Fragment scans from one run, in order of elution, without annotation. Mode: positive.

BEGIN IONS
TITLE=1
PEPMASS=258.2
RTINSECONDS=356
258.3 100
256.3 27
199.4 7
220.6 6
256.3 6
157.8 6
186.9 6
205.0 6
181.0 6
163.2 5
237.1 5
105.1 5
189.2 5
121.0 5
117.3 5
137.1 5
219.1 5
149.1 5
END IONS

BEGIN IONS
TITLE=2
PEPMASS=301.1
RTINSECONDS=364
301.1 100
299.3 11
258.3 9
136.5 8
229.5 8
231.7 7
240.7 7
252.9 6
228.2 6
139.2 6
187.1 6
245.1 6
257.6 6
127.1 6
259.2 6
161.1 6
202.7 5
276.0 5
END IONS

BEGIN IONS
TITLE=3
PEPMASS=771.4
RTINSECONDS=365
771.5 100
474.3 11
442.2 11
362.9 9
636.8 8
295.2 7
302.6 7
295.1 7
527.8 7
671.9 7
646.8 7
725.7 7
570.8 7
663.1 7
52.7 7
443.1 7
701.4 7
120.1 7
END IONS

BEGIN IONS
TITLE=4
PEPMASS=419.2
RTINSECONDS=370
419.3 100
419.2 9
417.3 6
147.0 4
156.1 3
199.1 3
341.2 3
293.1 3
383.5 3
276.7 3
127.0 3
149.1 3
259.0 3
305.2 3
228.1 3
306.1 3
317.1 3
391.1 3
END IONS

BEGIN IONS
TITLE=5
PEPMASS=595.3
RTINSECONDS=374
595.4 100
524.3 4
595.1 4
424.9 3
305.2 3
409.1 3
371.2 3
510.3 3
213.0 2
455.0 2
517.8 2
437.2 2
458.9 2
593.3 2
418.1 2
322.2 2
362.3 2
171.1 2
END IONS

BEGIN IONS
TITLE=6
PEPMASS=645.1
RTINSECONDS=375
645.2 100
502.2 36
545.2 10
363.1 9
207.1 8
312.7 7
499.2 7
265.0 7
226.9 7
504.2 7
509.9 7
237.1 7
598.8 7
310.1 7
387.1 7
331.0 6
485.1 6
546.2 6
END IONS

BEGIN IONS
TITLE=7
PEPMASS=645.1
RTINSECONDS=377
645.2 100
502.2 29
503.2 11
546.2 8
504.2 5
505.2 4
547.2 3
363.1 3
501.2 2
599.2 2
376.1 2
342.1 2
642.4 2
500.1 2
499.2 2
486.1 2
500.5 2
500.1 1
END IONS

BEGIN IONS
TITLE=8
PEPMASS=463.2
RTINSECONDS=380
463.3 100
171.1 8
442.2 5
264.9 5
224.5 4
336.1 4
348.8 4
461.2 4
127.0 4
220.9 4
361.6 4
188.1 3
405.8 3
419.2 3
420.2 3
242.2 3
406.2 3
282.2 3
END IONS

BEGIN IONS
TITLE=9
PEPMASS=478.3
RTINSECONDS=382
478.3 100
434.3 14
259.1 10
478.2 10
170.1 9
380.2 9
277.2 9
288.9 8
220.9 8
433.3 8
88.0 8
324.9 7
333.8 7
342.9 7
435.3 7
449.3 7
450.3 7
478.1 7
END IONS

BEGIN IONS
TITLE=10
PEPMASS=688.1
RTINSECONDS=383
688.2 100
530.2 11
629.2 10
531.2 8
589.2 8
630.3 6
503.1 5
685.1 5
620.8 4
544.2 4
165.0 4
295.1 4
686.3 4
606.3 3
686.4 3
483.2 3
503.8 3
606.0 3
END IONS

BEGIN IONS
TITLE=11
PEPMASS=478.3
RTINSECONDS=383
478.3 100
434.3 14
234.2 9
433.3 8
279.2 8
457.2 7
400.0 7
468.2 7
459.1 7
435.3 7
448.2 7
325.2 6
476.4 6
476.5 6
428.2 6
271.1 6
385.2 6
421.3 6
END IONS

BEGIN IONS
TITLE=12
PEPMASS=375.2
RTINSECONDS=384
375.3 100
352.6 12
272.6 6
280.6 5
184.5 5
269.1 5
226.0 5
299.1 5
253.0 4
289.1 4
314.0 4
185.0 4
268.4 4
231.9 4
166.1 4
231.8 4
353.1 4
242.9 4
END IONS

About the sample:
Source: Cyanobacteria
Mass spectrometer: maXis
Preparation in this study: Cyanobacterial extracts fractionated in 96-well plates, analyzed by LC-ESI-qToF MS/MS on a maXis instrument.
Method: LC-ESI-qToF MS/MS, maXis
Title: Cyanobacteria
